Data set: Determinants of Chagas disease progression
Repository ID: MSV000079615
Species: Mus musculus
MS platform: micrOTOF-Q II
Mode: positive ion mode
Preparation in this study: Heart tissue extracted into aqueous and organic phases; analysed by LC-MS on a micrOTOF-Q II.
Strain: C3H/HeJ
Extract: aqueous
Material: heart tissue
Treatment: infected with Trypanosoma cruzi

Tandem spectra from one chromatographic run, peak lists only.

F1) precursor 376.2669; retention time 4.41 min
358.252:5 303.198:16 302.193:100 294.194:10 293.191:46 292.209:63 276.187:5 275.181:43 260.161:5 219.128:4 218.138:33 210.132:6 209.138:63 208.157:13 191.125:4 126.072:7 125.087:5 124.097:5

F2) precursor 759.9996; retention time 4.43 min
424.254:14 398.239:18 387.745:16 387.248:33 377.262:19 376.262:100 302.192:22 226.134:12 212.110:15 201.126:12 159.101:15 139.099:13 136.089:20 129.114:36 120.094:29 110.085:22 102.069:13 101.081:13

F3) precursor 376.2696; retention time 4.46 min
376.265:100 358.250:3 303.195:4 302.193:26 294.197:2 293.195:13 292.209:15 276.187:1 275.182:6 219.126:1 218.138:4 210.135:1 209.139:9 208.155:3 126.070:1 125.085:1

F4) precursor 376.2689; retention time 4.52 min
376.265:100 373.260:3 359.251:4 358.248:6 303.205:3 302.191:28 294.198:2 293.203:13 292.210:23 276.194:4 275.177:7 219.134:3 218.144:6 210.152:3 209.138:4

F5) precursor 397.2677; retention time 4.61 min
326.186:4 325.178:16 324.175:88 299.204:8 298.199:37 225.111:20 199.130:4 132.058:35 107.085:10 106.081:100

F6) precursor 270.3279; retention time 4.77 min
174.011:11 158.203:100 156.190:13

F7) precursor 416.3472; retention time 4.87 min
357.270:38 339.254:100 218.008:42 85.044:30

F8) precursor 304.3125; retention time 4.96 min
213.246:19 212.247:100 91.071:68

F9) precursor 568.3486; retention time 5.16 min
551.328:7 550.328:13 507.251:4 385.274:4 258.117:7 185.087:8 184.085:100 125.014:20 104.123:21

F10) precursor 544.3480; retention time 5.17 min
527.335:4 526.327:17 361.275:5 258.119:7 184.085:100 125.014:14 105.125:3 104.122:21

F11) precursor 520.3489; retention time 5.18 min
503.332:4 502.331:17 447.295:4 337.275:8 258.120:8 186.086:5 185.094:9 184.086:100 125.014:21 104.124:10

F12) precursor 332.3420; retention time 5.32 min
265.185:5 213.242:6 212.242:25 136.094:5 120.104:7 119.099:100 117.084:22 93.086:12
